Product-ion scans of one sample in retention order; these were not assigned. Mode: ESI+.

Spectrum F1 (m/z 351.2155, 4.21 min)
m/z|Abundance
81.0705|14.09
93.0704|15.14
95.0496|8.21
95.0860|15.01
99.0445|11.63
107.0859|17.52
109.0653|11.34
109.1015|11.15
111.0808|8.75
119.0871|9.38
121.1028|10.65
123.0806|12.23
125.0964|11.73
133.1012|8.90
147.1168|8.38
149.0962|8.26
165.0908|8.11
351.2141|100.00

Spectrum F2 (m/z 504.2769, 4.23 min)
m/z|Abundance
81.0714|20.97
93.0716|17.97
97.1029|30.57
107.0873|28.66
109.1030|17.35
119.0875|15.23
125.0981|61.47
133.1033|32.23
161.0989|20.84
189.0952|15.94
189.1155|52.39
225.1165|16.30
227.1323|100.00
228.1357|17.10
245.1432|85.79
299.1556|62.45
469.2557|41.14
470.2592|16.72

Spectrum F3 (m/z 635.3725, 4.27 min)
m/z|Abundance
79.0550|10.58
81.0713|10.53
93.0714|10.25
95.0870|14.21
97.1026|17.04
99.0455|11.03
107.0871|16.25
123.0821|19.67
125.0978|31.15
133.1014|11.35
151.0776|13.54
189.1123|24.00
227.1275|40.94
245.1379|13.72
309.1668|12.28
413.2153|10.74
583.3105|11.71
635.3783|100.00

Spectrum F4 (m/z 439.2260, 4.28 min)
m/z|Abundance
81.0705|53.52
93.0704|88.25
95.0497|62.71
95.0859|92.25
99.0446|59.91
107.0859|100.00
109.0652|58.31
109.1014|66.27
119.0857|54.44
123.0806|55.36
125.0962|74.94
133.1014|47.12
151.1115|47.84
163.1141|49.52
195.1004|47.36
211.0942|75.98
251.1257|58.95
267.1202|54.68

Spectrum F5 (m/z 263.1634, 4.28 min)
m/z|Abundance
81.0705|32.96
93.0704|33.06
95.0497|40.80
95.0861|35.50
99.0445|66.21
105.0704|30.62
107.0859|48.78
109.0653|26.34
121.1013|29.05
123.0443|31.93
133.0649|43.68
133.1014|32.93
145.1012|24.58
151.0754|63.53
159.1168|26.20
163.1117|94.48
193.0860|100.00
205.1221|29.74

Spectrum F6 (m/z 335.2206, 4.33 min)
m/z|Abundance
81.0704|5.11
93.0702|5.67
95.0860|7.52
99.0456|3.85
105.0714|4.06
107.0858|7.38
109.0652|4.48
109.1017|5.64
111.0820|4.50
119.0860|4.42
121.1029|4.99
123.0822|5.18
125.0962|6.02
133.1029|4.21
151.1138|5.91
317.2152|5.07
319.1983|5.60
335.2251|100.00

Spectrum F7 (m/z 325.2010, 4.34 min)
m/z|Abundance
81.0705|92.87
83.0498|60.01
93.0703|99.37
95.0506|61.52
95.0860|91.80
99.0445|80.37
99.0809|66.75
107.0858|100.00
109.0651|86.33
109.1015|83.94
111.0809|59.86
119.0859|70.61
121.1013|74.76
123.0806|78.86
125.0963|79.00
133.1028|60.69
289.1842|79.59
307.1959|58.79

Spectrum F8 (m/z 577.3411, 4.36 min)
m/z|Abundance
81.0705|15.25
83.0869|15.12
95.0859|17.88
97.1016|16.15
107.0859|20.89
109.0651|14.11
111.0807|15.97
121.1014|14.04
123.0805|13.46
125.0961|30.22
175.0989|14.36
213.1117|21.52
227.1312|14.34
363.2147|18.37
437.2527|12.85
463.2660|23.56
521.3087|12.78
577.3340|100.00

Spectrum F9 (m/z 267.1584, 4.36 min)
m/z|Abundance
81.0705|84.23
85.0653|65.77
93.0714|66.60
95.0860|80.62
97.0652|45.21
99.0445|88.77
107.0858|77.00
109.1016|62.65
115.0882|45.73
119.0857|60.69
121.1013|67.14
133.1013|46.04
205.1223|46.24
206.1573|69.97
231.1379|99.17
249.1488|62.79
251.2002|100.00
267.1574|56.54

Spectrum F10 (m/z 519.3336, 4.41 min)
m/z|Abundance
81.0706|5.69
83.0497|4.43
93.0703|4.79
95.0859|5.71
99.0444|5.79
105.0702|3.89
107.0859|7.68
109.0653|4.55
109.1016|5.21
119.0858|4.00
121.1015|4.46
123.0804|4.10
125.0963|8.61
133.1013|4.58
135.0805|3.92
184.0733|5.60
461.2925|6.26
519.3351|100.00

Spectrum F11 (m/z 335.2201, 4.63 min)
m/z|Abundance
81.0704|15.82
85.0654|12.28
93.0703|17.19
95.0860|17.47
99.0445|10.53
105.0702|10.55
107.0858|14.89
109.1027|12.21
111.0807|13.56
119.0872|11.40
121.1028|12.19
123.0821|12.92
125.0978|20.14
135.0805|12.36
149.0961|10.42
151.1118|12.42
317.2158|11.78
335.2187|100.00

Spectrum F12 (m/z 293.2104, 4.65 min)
m/z|Abundance
81.0704|66.02
93.0703|66.21
95.0496|56.45
95.0859|83.11
99.0808|65.77
107.0858|74.17
109.1014|50.44
119.0857|46.44
121.1012|59.42
125.0961|55.08
133.1028|59.62
135.1168|43.85
137.0960|49.15
149.0960|48.02
151.1116|100.00
163.1116|50.54
275.2002|89.40
277.2205|47.49

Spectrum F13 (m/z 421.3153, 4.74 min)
m/z|Abundance
81.0704|4.01
93.0703|3.07
95.0860|4.14
99.0457|2.28
107.0870|3.55
109.0651|2.88
109.1027|2.94
121.0397|2.73
125.0978|3.06
133.1029|2.31
293.1904|3.79
302.1859|6.12
376.1931|2.93
376.2138|4.80
376.2591|100.00
377.2623|30.18
378.2658|3.48
394.2692|2.63

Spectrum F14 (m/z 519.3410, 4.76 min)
m/z|Abundance
81.0705|10.16
83.0498|6.29
93.0704|8.94
95.0496|5.78
95.0860|10.55
97.0652|6.35
99.0443|5.78
107.0858|13.09
109.0653|7.29
109.1015|10.96
121.1013|6.84
123.0806|7.13
125.0962|13.38
133.1012|6.21
147.1170|7.54
149.0961|6.90
163.1119|5.61
519.3348|100.00

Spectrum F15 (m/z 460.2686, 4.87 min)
m/z|Abundance
97.1016|5.00
107.0858|8.24
119.0857|100.00
120.0890|11.58
125.0962|8.47
129.0546|3.14
133.0649|2.08
135.0804|26.07
136.0838|2.73
189.1120|5.66
217.1427|2.38
227.1274|6.84
230.2476|2.80
245.1380|5.94
273.1682|2.59
281.1382|3.07
415.2110|4.65
443.2637|3.51

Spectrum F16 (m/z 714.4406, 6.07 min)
m/z|Abundance
89.0602|2.77
589.4281|100.00
590.4312|38.50
591.4340|4.84
633.4540|12.15
634.4575|10.29
635.4598|2.98

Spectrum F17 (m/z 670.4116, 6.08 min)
m/z|Abundance
87.0445|2.48
89.0602|7.70
133.0859|4.21
545.4020|100.00
546.4053|37.04
547.4076|4.45
589.4279|25.81
590.4314|21.07
591.4343|6.00

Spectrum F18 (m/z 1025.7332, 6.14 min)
m/z|Abundance
85.0446|0.70
89.0609|1.54
97.8823|0.74
103.0182|0.66
117.0924|1.29
133.0878|1.46
153.9806|0.84
173.1553|1.02
190.2203|0.77
204.9681|0.75
252.0144|0.82
640.3165|0.88
786.3163|0.94
787.6212|0.81
1025.7314|100.00

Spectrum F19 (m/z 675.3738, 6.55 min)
m/z|Abundance
85.0771|5.14
87.0449|2.51
89.0611|8.65
98.9845|24.39
112.0884|8.29
117.0926|7.66
133.0868|2.22
146.9334|18.41
226.8790|4.64
226.8996|100.00
228.8979|2.94
441.3648|6.32
485.3814|13.39
555.4351|8.68
556.4326|2.63
596.5174|3.00
597.5237|2.27
675.3716|97.46

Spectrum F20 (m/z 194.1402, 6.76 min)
m/z|Abundance
83.0610|31.74
85.0767|42.85
95.0609|29.83
97.0765|36.69
98.0729|30.20
109.0764|43.51
110.0716|65.28
111.0920|86.04
112.0873|94.78
124.0871|32.89
136.0869|100.00
149.0822|58.64
150.1047|31.52
151.0997|39.94
152.1183|41.02
153.1134|67.43
177.1136|69.43
194.1430|77.44

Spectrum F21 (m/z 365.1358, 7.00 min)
m/z|Abundance
85.0772|3.04
89.0607|4.25
109.1025|4.18
110.0721|6.53
112.0883|3.53
140.8975|2.67
149.0823|2.81
151.0975|3.44
159.1899|2.94
175.1485|3.81
243.1016|3.30
303.2349|6.41
365.1352|100.00

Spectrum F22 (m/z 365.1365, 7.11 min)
m/z|Abundance
85.0778|2.46
303.2336|3.55
365.1359|100.00

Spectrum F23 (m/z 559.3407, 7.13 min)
m/z|Abundance
87.0928|2.74
95.0504|4.84
112.0880|3.05
117.0922|2.79
127.0220|4.34
128.9241|4.77
149.0977|2.78
151.1138|2.92
204.9538|14.26
222.9645|87.50
223.9694|3.06
254.2870|4.54
261.0192|3.59
279.0270|100.00
280.0349|16.00
281.0269|4.69
335.0955|13.37
336.0959|3.26

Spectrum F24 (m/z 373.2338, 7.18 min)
m/z|Abundance
90.9771|58.64
107.8473|3.42
112.0881|3.76
183.9131|3.41
200.1454|3.22
216.0668|3.53
236.8184|3.55
327.2268|100.00
328.2367|18.60
351.2945|3.79
373.2366|30.35

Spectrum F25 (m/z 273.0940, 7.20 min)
m/z|Abundance
97.0774|2.66
110.0726|3.49
111.0813|2.52
122.0725|2.70
124.0880|2.86
136.0882|2.78
148.0882|2.63
150.1046|7.22
151.0987|4.50
165.0107|8.10
174.0115|10.11
176.0085|2.84
177.1154|2.56
190.1117|5.41
201.1659|2.64
230.1434|2.86
232.0723|7.88
273.0940|100.00

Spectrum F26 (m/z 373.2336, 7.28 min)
m/z|Abundance
90.9771|66.85
167.1624|3.08
327.1922|5.69
327.2268|100.00
328.2289|21.47
373.2358|22.88

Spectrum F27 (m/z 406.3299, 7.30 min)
m/z|Abundance
89.0613|7.09
123.0819|6.92
135.0038|20.39
171.8486|6.46
360.3242|100.00
361.3326|27.56
406.3289|94.97

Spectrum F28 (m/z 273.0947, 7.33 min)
m/z|Abundance
95.0614|2.08
109.0774|2.62
110.0728|6.06
112.0878|5.04
122.0728|4.94
124.0883|2.30
146.9994|2.13
150.1045|8.25
163.0990|2.15
165.0108|6.75
167.0083|2.29
174.0111|7.60
201.1658|2.11
203.1454|2.22
230.1419|2.23
232.0707|2.53
233.0778|2.82
273.0942|100.00

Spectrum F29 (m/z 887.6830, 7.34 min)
m/z|Abundance
87.0449|2.64
89.0605|2.55
114.9021|2.21
115.0767|2.95
123.8433|2.82
169.1430|2.68
175.1344|2.74
309.2800|8.15
326.0204|2.90
395.3510|2.27
496.3356|2.68
696.5675|3.15
738.6403|2.76
794.9472|2.60
887.6792|100.00

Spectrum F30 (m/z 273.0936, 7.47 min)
m/z|Abundance
97.0658|2.70
97.0773|2.72
109.0773|3.14
110.0729|7.20
111.0807|2.67
112.0882|6.74
122.0725|3.13
136.0886|5.62
137.0837|3.03
148.0880|2.94
149.0838|5.96
150.1044|8.02
163.0994|3.00
165.0103|5.18
174.0111|6.14
190.1116|5.52
201.1656|2.81
273.0941|100.00

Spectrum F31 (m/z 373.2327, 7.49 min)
m/z|Abundance
90.9771|75.44
97.1022|2.87
218.2542|2.85
326.9737|3.12
327.1924|6.35
327.2264|100.00
328.2298|25.34
329.2444|3.41
329.9756|3.13
373.2371|22.36

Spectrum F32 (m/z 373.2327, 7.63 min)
m/z|Abundance
85.0776|2.96
90.9771|56.25
103.0775|2.69
106.0227|3.11
110.0729|4.33
126.0362|3.03
130.1585|3.04
137.0837|2.71
156.8142|2.61
190.0474|3.34
219.0121|3.35
230.9833|3.30
327.2266|100.00
328.2310|25.81
373.2369|34.18

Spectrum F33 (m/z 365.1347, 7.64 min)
m/z|Abundance
85.0773|2.50
86.9145|2.44
90.9777|4.61
110.0728|12.26
112.0885|4.06
135.1595|2.67
162.9995|3.27
164.9242|2.73
184.8912|4.24
283.9100|3.09
310.6669|2.78
330.8152|3.27
344.3056|2.65
365.1357|100.00

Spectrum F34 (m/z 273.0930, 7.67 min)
m/z|Abundance
97.0771|2.51
109.0773|2.44
110.0726|5.78
112.0887|5.75
124.0877|3.88
137.0835|2.30
146.9993|2.48
150.1026|10.61
151.0989|2.74
163.0995|3.32
165.0104|9.17
167.0075|4.19
174.0108|6.05
189.1160|2.57
201.1649|2.75
231.1369|4.64
233.0776|2.82
273.0939|100.00

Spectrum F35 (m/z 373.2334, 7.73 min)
m/z|Abundance
80.9492|21.84
90.9771|97.27
158.9655|4.71
283.2660|3.20
315.1932|5.58
327.1924|5.15
327.2267|100.00
328.2302|26.86
373.2355|28.66

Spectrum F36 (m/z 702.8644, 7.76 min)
m/z|Abundance
90.9771|37.65
158.9641|47.78
226.9514|100.00
227.9550|4.26
294.9386|6.68
362.9261|18.76
430.9135|5.28

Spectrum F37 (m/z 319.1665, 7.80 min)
m/z|Abundance
90.9782|4.50
107.0616|0.80
149.0719|1.19
161.9709|0.87
163.9669|0.84
184.8889|19.71
199.8930|0.92
216.8525|3.86
234.8600|8.20
252.8790|1.68
256.8440|7.92
272.8595|3.81
273.8626|0.92
274.8547|25.63
278.1429|1.30
280.0732|0.92
297.8733|1.15
319.1663|100.00

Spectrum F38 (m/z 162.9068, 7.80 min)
m/z|Abundance
90.9493|11.60
100.0260|5.36
105.0352|39.65
107.0622|11.10
113.9655|100.00
116.9536|7.15
116.9726|6.77
117.9817|6.39
118.9693|8.56
119.9770|8.17
121.0180|6.84
124.0887|5.97
131.0511|4.39
131.9762|49.66
139.0288|5.65
139.9842|4.71
142.9691|4.79
148.0891|16.16

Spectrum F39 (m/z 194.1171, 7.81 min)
m/z|Abundance
83.9303|14.62
102.9486|16.98
113.9639|90.43
119.9510|18.60
125.9642|35.13
126.9721|23.82
131.9511|29.22
131.9743|46.97
135.0441|59.96
140.9530|14.66
143.9747|18.37
144.9826|15.50
149.9614|61.62
155.9746|19.42
167.9720|19.79
172.9775|43.92
178.9906|13.96
194.1204|100.00

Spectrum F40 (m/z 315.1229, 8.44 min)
m/z|Abundance
105.0350|18.77
149.0597|100.00
150.0651|11.35

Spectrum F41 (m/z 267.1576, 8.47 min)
m/z|Abundance
95.0865|6.95
99.0453|6.31
107.0869|5.03
109.0663|5.29
121.1027|6.57
149.0974|5.24
188.8964|5.41
191.1082|4.80
192.9122|5.39
209.1196|5.93
215.8984|4.90
216.8909|50.05
231.1418|6.65
234.9012|33.96
244.8858|100.00
245.8897|6.92
249.1502|5.75
267.1566|69.97

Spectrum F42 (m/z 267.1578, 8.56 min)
m/z|Abundance
81.0712|8.97
95.0866|8.72
99.0452|6.43
107.0868|6.45
121.1021|6.25
133.1026|7.69
136.0630|5.87
207.1406|8.22
209.1195|10.64
216.8942|60.25
217.8944|7.26
220.9083|6.64
231.1400|8.89
234.9053|40.99
244.8858|100.00
245.8896|10.74
249.1509|17.08
267.1568|94.04

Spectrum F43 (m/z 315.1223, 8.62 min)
m/z|Abundance
102.0923|3.68
105.0350|16.75
149.0596|100.00
150.0632|12.62

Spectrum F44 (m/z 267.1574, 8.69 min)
m/z|Abundance
89.0608|6.55
92.9612|4.81
95.0867|5.33
99.0453|9.26
123.0812|5.54
136.0632|5.84
173.0979|5.11
188.8997|5.34
209.1202|25.00
216.8904|58.69
217.8949|4.92
220.9078|8.30
234.9051|31.25
243.8938|7.40
244.8857|95.07
245.8918|5.30
249.1515|19.15
267.1609|100.00

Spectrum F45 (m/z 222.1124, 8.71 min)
m/z|Abundance
91.0552|11.45
95.0502|9.39
113.9640|32.10
119.0508|26.42
132.9602|14.48
137.9659|18.14
141.9605|24.18
155.9768|98.78
156.9826|49.34
159.9694|40.11
163.0391|30.79
165.0560|8.59
174.9956|19.56
177.9563|69.34
178.1252|29.93
200.0190|14.95
200.9719|100.00
222.1159|79.93

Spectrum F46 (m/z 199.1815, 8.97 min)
m/z|Abundance
83.0868|10.75
88.9691|19.29
95.0506|14.28
100.0761|23.43
125.0042|10.39
125.9615|15.03
128.9509|100.00
135.9453|38.13
140.0468|23.21
146.9613|75.39
153.9561|27.25
155.9749|21.24
158.9634|44.36
176.9739|13.89
177.9562|23.11
181.0881|11.47
194.9435|32.89
199.1806|33.45

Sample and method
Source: Homo sapiens
Mass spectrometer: Q Exactive
Preparation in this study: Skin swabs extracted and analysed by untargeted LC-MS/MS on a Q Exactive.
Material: skin swab
Dataset: MS Person Group 2
Tags: Human skin, metabolomics, meta-metabolimcs
